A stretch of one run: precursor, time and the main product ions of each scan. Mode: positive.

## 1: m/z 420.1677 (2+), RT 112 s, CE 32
peak_mz	110.0715	136.0763	156.0769	176.0670	237.1229	319.1417	388.1202
I(rel)	306	64	1000	64	171	51	130

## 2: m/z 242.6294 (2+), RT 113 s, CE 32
peak_mz	50.6074	60.0447	84.0806	86.0963	104.1071	110.0713	128.1053	156.0779	166.0716	173.1287	183.9159	198.0889	210.0909	221.1060	224.1089	225.0961	229.0011	235.2532	248.1147	249.0991	266.1255	267.1103
I(rel)	57	170	114	363	508	1000	71	268	130	474	82	90	60	86	64	252	77	64	97	225	81	189

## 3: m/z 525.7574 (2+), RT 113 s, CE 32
peak_mz	84.0447	84.0804	101.0709	110.0716	129.0663	129.1022	181.0622	197.1052	218.1505	227.0668	284.6702	342.2250	355.1277	404.2144	431.2721	481.2321	481.7349	490.2421	516.7524	517.2462	525.7579	568.3356
I(rel)	111	48	109	203	30	76	31	31	33	48	29	26	50	33	115	57	34	45	31	53	1000	89

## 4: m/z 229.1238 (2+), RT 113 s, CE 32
peak_mz	56.0498	58.0655	60.0808	70.0651	74.0601	84.0445	86.0965	106.0503	110.0716	142.0863	166.0611	169.1336	187.1443	223.1533	225.0990	230.9957	234.1247	243.1084	249.1347	251.1505	338.1838	356.1940
I(rel)	462	211	116	277	1000	581	213	131	933	824	459	116	115	160	323	121	248	580	216	710	227	362

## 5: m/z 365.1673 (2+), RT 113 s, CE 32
peak_mz	70.0653	85.0286	87.0554	88.0397	98.0229	116.0707	184.0684	185.0811	212.0626	229.0888	246.0706	252.0309	291.1017	318.6171	319.1129	327.1330	347.0960	348.1454	348.6385	386.2057	501.2390	615.2525
I(rel)	1000	236	425	261	131	746	118	259	96	96	93	99	101	96	108	99	108	161	83	125	209	107

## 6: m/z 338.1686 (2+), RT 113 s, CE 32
peak_mz	70.0653	72.0810	84.0444	84.0811	86.0965	110.0714	114.0555	129.1031	130.0869	132.1022	147.1128	159.0768	197.1034	218.0767	226.0183	258.1462	270.1422	320.1638	322.8303	340.1853	355.1651	431.2647
I(rel)	267	234	633	495	338	1000	353	453	201	226	293	308	186	382	646	420	233	192	368	262	192	210

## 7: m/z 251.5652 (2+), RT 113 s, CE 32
peak_mz	155.0428
I(rel)	1000

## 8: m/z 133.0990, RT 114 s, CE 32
peak_mz	86.0964	87.1001
I(rel)	228	1000

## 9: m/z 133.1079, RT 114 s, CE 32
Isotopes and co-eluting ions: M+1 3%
peak_mz	86.0964	87.1002
I(rel)	243	1000

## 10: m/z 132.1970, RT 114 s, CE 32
peak_mz	86.0964
I(rel)	1000

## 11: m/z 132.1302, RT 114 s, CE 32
peak_mz	86.0965
I(rel)	1000

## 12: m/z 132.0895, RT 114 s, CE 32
peak_mz	86.0965
I(rel)	1000

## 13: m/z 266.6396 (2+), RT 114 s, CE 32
peak_mz	70.0649	72.0807	84.0445	102.0550	112.0873	115.0868	130.0499	135.0166	138.0901	148.0602	155.0316	157.1079	183.1127	184.1110	193.1163	211.1098	239.1481	286.1507	304.1614	339.2190	367.2074	368.2120
I(rel)	222	394	603	380	210	80	179	360	82	113	111	105	1000	91	72	74	110	442	301	72	458	70

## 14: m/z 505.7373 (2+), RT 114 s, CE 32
peak_mz	84.0443	86.0963	110.0717	129.1030	132.1015	152.0309	159.0771	169.0588	176.0662	270.1081	325.1013	369.1727	404.7103	431.2703	448.2247	462.1516	474.7308	475.2410	483.7427	484.2451	568.3418	697.3771
I(rel)	76	69	310	80	61	76	191	103	116	83	136	614	98	101	61	100	73	54	1000	423	69	60

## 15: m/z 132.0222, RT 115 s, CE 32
peak_mz	86.0965
I(rel)	1000

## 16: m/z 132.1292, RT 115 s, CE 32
peak_mz	86.0965
I(rel)	1000

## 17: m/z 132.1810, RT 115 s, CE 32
peak_mz	86.0965
I(rel)	1000

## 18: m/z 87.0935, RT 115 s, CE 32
peak_mz	54.0058	69.0697	70.0732
I(rel)	837	719	1000

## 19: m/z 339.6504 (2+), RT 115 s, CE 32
peak_mz	60.0446	82.0290	84.0445	84.0808	86.0966	102.0550	106.0502	128.0336	129.1025	200.0762	210.0186	216.1346	226.0138	236.1131	245.1188	254.1240	281.1357	295.1502	316.6465	325.1242	378.1964	507.2393
I(rel)	118	422	234	265	316	178	212	602	951	121	159	178	1000	256	334	130	114	133	316	119	257	193

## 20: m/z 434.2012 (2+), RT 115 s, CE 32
peak_mz	84.0446	84.0807	110.0714	120.0665	129.1024	221.1051	222.1236	239.1150	240.1364	249.0995	257.1248	303.1483	320.1606	321.1575	352.1645	355.1590	360.6732	374.6757	383.6807	425.1948	425.6884	434.2023
I(rel)	107	188	449	51	403	56	46	82	111	55	75	57	45	103	45	69	87	71	66	155	117	1000

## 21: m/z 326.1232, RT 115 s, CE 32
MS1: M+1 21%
peak_mz	69.0329	97.0284	107.0490	110.0715	119.0491	123.0440	127.0388	136.0758	144.0661	147.0441	148.0758	160.0756	165.0547	182.0809	194.0811	223.1557	251.1512	260.0897	262.1084	280.1178	308.1128	326.1208
I(rel)	64	144	146	297	164	284	148	384	116	191	374	72	530	367	169	102	111	65	123	711	828	1000

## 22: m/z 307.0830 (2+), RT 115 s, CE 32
peak_mz	76.0395	81.4951	84.0446	86.0966	126.4522	129.1026	130.0501	131.0463	136.0767	162.0210	177.0329	179.0485	209.0004	231.0446	235.0202	243.0442	267.0553	275.5674	298.5714	353.8503	355.0721	356.0764
I(rel)	150	63	785	761	68	80	1000	104	68	82	243	162	69	321	177	111	81	128	69	70	167	75

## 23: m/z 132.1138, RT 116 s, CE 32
peak_mz	86.0965
I(rel)	1000

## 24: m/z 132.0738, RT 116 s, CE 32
peak_mz	86.0965
I(rel)	1000

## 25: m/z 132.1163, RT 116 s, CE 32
peak_mz	86.0965
I(rel)	1000

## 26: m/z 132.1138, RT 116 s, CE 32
peak_mz	86.0964
I(rel)	1000

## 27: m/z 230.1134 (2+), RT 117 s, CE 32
peak_mz	56.0498	70.0653	74.0602	82.0653	84.0444	86.0963	110.0587	116.0707	128.0706	156.5870	157.0890	165.5927	171.0766	175.1193	195.0769	196.0607	212.1012	213.0873	243.1051	252.1505	286.1515	304.1612
I(rel)	200	178	387	307	723	451	1000	479	309	852	134	251	412	552	386	951	262	372	151	171	389	290

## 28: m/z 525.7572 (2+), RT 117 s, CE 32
peak_mz	84.0444	84.0805	101.0708	110.0716	129.0676	129.1015	176.0665	181.0622	197.1037	218.1504	221.1066	227.0656	284.6711	342.2281	355.1259	404.2155	431.2714	481.2389	490.2374	517.2472	525.7586	568.3328
I(rel)	101	45	96	206	35	75	25	31	23	28	36	52	31	28	46	37	127	60	35	58	1000	72

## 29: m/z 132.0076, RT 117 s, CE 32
peak_mz	86.0965
I(rel)	1000

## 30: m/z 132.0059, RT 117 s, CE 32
peak_mz	86.0965
I(rel)	1000

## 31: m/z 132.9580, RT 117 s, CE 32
peak_mz	86.0964	87.1002
I(rel)	414	1000

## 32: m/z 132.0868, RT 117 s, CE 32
peak_mz	86.0965
I(rel)	1000

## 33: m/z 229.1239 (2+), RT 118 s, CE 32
peak_mz	56.0497	58.0653	70.0654	74.0600	84.0445	86.0965	106.0499	110.0715	142.0863	166.0611	169.1339	187.1450	220.1201	223.1549	225.0982	230.9995	234.1234	243.1090	249.1352	251.1501	338.1826	356.1936
I(rel)	471	220	181	1000	574	182	112	992	498	456	119	108	109	144	338	144	254	641	201	725	178	370

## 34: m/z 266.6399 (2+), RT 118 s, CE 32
peak_mz	70.0652	72.0808	84.0444	102.0550	110.0716	112.0872	115.0863	130.0503	135.0165	138.0915	148.0601	155.0310	157.1095	183.1127	184.1118	239.1507	248.6282	286.1505	287.1429	304.1615	367.2090	368.2100
I(rel)	258	558	702	367	157	186	92	204	260	99	93	87	141	1000	133	131	96	461	88	310	430	93

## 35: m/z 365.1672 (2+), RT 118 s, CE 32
peak_mz	70.0286	70.0653	87.0553	88.0394	98.0237	112.0870	116.0706	129.1382	167.0438	184.0720	196.0607	212.0657	291.1039	318.6220	339.6281	347.0977	348.1431	348.6379	386.2149	501.2377	581.1996	615.2563
I(rel)	96	1000	433	243	107	74	625	74	64	102	67	76	66	88	80	78	165	77	103	227	78	92

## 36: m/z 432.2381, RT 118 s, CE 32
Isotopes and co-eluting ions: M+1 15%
peak_mz	170.0492	171.0327	188.0600	189.0448	206.0702	224.0788	301.1435	319.1541
I(rel)	79	66	143	40	201	50	602	1000

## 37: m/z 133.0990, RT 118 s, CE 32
peak_mz	86.0963	87.1002
I(rel)	258	1000

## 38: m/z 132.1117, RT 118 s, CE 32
peak_mz	86.0965
I(rel)	1000

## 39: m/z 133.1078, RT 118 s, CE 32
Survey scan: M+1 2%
peak_mz	86.0965	87.1001	133.1052
I(rel)	274	1000	48

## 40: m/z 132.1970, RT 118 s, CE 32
peak_mz	86.0965
I(rel)	1000

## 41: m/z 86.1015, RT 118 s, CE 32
peak_mz	50.9829	53.0027	69.0698
I(rel)	401	948	1000

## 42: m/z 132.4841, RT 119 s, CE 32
peak_mz	86.0965	87.0998
I(rel)	1000	56

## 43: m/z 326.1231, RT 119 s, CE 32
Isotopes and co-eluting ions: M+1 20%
peak_mz	85.0287	97.0287	107.0492	110.0716	119.0492	123.0442	127.0388	136.0757	144.0663	147.0441	148.0756	165.0547	182.0811	194.0799	223.1551	236.0919	251.1494	260.0918	262.1066	280.1177	308.1120	326.1197
I(rel)	76	115	184	457	179	314	95	355	84	207	218	532	248	92	164	102	186	149	140	690	580	1000

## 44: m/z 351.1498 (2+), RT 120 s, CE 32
peak_mz	84.0444	84.0809	88.0393	101.0713	110.0715	129.0667	129.1023	139.0507	181.0606	199.0716	221.1039	227.0656	269.8114	270.1482	284.6691	340.1864	345.1656	345.5003	395.7035	404.2149	404.7181	431.2724
I(rel)	1000	173	167	146	549	99	145	70	240	86	78	119	107	56	169	115	175	91	78	203	86	111

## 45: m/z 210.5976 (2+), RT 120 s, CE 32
peak_mz	56.0499	58.0651	74.0602	84.0444	86.0961	110.0717	136.0758	141.2272	144.9962	149.9627	156.0769	164.1074	166.0601	196.9199	228.0224	228.1133	229.0008	273.1297	284.1029	299.1134	301.1303	319.1385
I(rel)	260	133	481	183	88	464	151	45	61	79	1000	185	54	49	68	54	240	56	62	60	152	194

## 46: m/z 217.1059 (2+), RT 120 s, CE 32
peak_mz	70.0654	74.0600	84.0444	84.9596	102.0550	116.0706	137.0604	170.9143	174.9333	175.1191	183.9133	186.9699	188.9231	198.9106	199.0998	202.9637	207.0737	286.1510	287.1507	304.1626
I(rel)	99	207	868	43	84	1000	85	196	57	241	40	97	164	72	176	138	50	366	45	180

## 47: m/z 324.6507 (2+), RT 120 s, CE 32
peak_mz	60.0448	72.0813	74.0603	84.0443	84.0812	86.0966	87.0555	88.0401	97.0285	106.0507	110.0722	112.0511	113.0350	129.1023	132.1018	154.0513	175.1191	272.6210	293.6384	304.1620	315.6501	316.1429
I(rel)	91	144	69	156	113	315	129	58	1000	99	65	104	57	181	502	63	93	55	47	119	54	87

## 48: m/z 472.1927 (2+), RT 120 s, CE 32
peak_mz	84.0446	86.0957	101.0717	107.0494	130.0506	136.0760	147.0776	202.0855	214.0859	226.0866	244.0946	289.1191	310.1400	376.1514	383.1194	388.1499	400.1506	418.1589	436.1705	454.1806	472.1868	492.2073
I(rel)	102	97	85	110	168	144	124	122	172	85	104	101	94	102	87	1000	200	724	329	284	246	115

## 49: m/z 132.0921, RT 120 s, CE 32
peak_mz	86.0965
I(rel)	1000

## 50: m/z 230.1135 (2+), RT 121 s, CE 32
peak_mz	56.0498	70.0653	74.0601	82.0652	84.0445	86.0965	110.0588	116.0708	128.0706	156.5871	165.5925	171.0760	175.1189	195.0772	196.0605	212.1006	213.0877	221.1095	243.1081	252.1541	286.1518	304.1622
I(rel)	182	166	384	286	676	179	1000	308	315	951	243	239	571	236	522	241	230	158	162	156	418	279

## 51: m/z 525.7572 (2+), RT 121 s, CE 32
peak_mz	84.0444	84.0808	101.0711	110.0713	129.0677	129.1022	181.0618	197.1025	218.1508	221.1043	227.0666	284.6700	355.1206	404.2132	412.7264	431.2730	481.2348	481.7282	516.7471	517.2456	525.7584	568.3339
I(rel)	116	56	114	213	29	93	35	32	28	39	58	30	47	36	31	109	54	36	35	68	1000	89

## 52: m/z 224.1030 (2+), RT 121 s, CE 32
peak_mz	208.0332	226.0436	227.0414	228.0220
I(rel)	70	1000	75	95

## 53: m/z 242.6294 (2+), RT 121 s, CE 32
peak_mz	60.0447	84.0447	84.0805	86.0962	104.1070	110.0714	128.1068	138.0668	156.0768	173.1285	183.9125	201.9220	220.1204	221.1027	225.0009	225.0981	227.9380	229.0041	248.1141	249.0986	266.1254	267.1082
I(rel)	161	118	121	252	444	1000	79	58	308	447	286	91	74	75	58	211	72	78	118	162	100	173

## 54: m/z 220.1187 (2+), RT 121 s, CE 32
peak_mz	56.0497	58.0655	60.0447	84.0445	86.0966	106.0496	110.0717	156.0778	161.0116	166.0625	169.1318	179.0229	201.9569	202.0721	220.1192	223.1575	225.1007	234.1244	243.1080	249.1322	251.1495	356.1941
I(rel)	594	270	105	620	165	90	1000	104	83	298	124	114	129	93	247	120	280	175	365	282	528	111

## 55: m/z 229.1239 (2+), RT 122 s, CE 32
peak_mz	56.0497	58.0653	60.0445	74.0601	84.0443	86.0965	106.0500	110.0715	142.0863	166.0614	169.1339	187.1435	220.1205	223.1560	225.0980	234.1250	243.1091	249.1341	251.1500	277.1307	338.1826	356.1920
I(rel)	463	158	80	1000	512	113	104	959	114	486	122	127	91	142	326	242	625	190	674	85	231	344

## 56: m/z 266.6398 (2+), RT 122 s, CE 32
peak_mz	70.0654	72.0810	84.0445	102.0552	110.0716	112.0871	115.0869	130.0498	138.0915	157.1082	183.1130	184.1118	211.1079	239.1524	248.6295	286.1505	287.1451	304.1619	339.2154	367.2095	368.2112	403.2306
I(rel)	222	529	628	372	84	187	78	147	87	107	1000	157	83	98	89	441	78	325	73	390	74	67

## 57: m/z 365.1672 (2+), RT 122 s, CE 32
peak_mz	70.0291	70.0653	84.0445	84.0809	87.0554	88.0394	98.0237	110.0717	116.0708	129.1030	181.0612	184.0706	195.0846	212.0667	255.1115	291.1081	348.1408	386.2154	424.6926	501.2379	581.1992	615.2695
I(rel)	108	1000	358	140	430	233	106	196	614	88	84	111	76	83	85	77	206	113	93	180	92	98

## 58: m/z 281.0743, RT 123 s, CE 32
peak_mz	73.0469	91.0576	98.9640	132.9583	144.9592	152.0330	158.9737	160.9532	174.9692	176.9845	186.9703	198.9678	213.9222	220.9744	225.0453	230.8692	233.0121	234.9909	248.9843	252.9982	265.0197	266.9987
I(rel)	466	186	44	110	59	184	65	50	388	140	140	96	68	66	92	53	65	148	222	57	741	1000

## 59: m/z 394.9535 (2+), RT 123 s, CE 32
peak_mz	60.0449	70.0288	75.0555	84.0445	84.0808	87.0557	88.0396	101.0713	103.0549	110.0717	120.0810	121.0849	129.0668	129.1026	186.0883	363.5013	470.2328	471.2432	471.5745	476.9167	477.2464	477.5852
I(rel)	86	54	70	287	300	89	94	67	54	352	1000	85	69	385	54	65	56	95	54	163	154	86

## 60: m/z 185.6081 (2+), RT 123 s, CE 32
peak_mz	74.0604	84.0445	96.0446	97.0288	98.0603	124.0400	126.0551	138.0550	140.0699	144.0656	156.0773	168.0658
I(rel)	45	256	65	47	89	47	1000	696	40	460	81	187

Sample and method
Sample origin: Homo sapiens
Acquired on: Thermo Q Exactive HF-X Orbitrap
Preparation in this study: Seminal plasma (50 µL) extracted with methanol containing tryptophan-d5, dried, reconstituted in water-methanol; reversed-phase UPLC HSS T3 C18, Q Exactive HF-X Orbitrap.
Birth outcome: Not-live birth
Material: seminal plasma
Clinical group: low semen quality
Run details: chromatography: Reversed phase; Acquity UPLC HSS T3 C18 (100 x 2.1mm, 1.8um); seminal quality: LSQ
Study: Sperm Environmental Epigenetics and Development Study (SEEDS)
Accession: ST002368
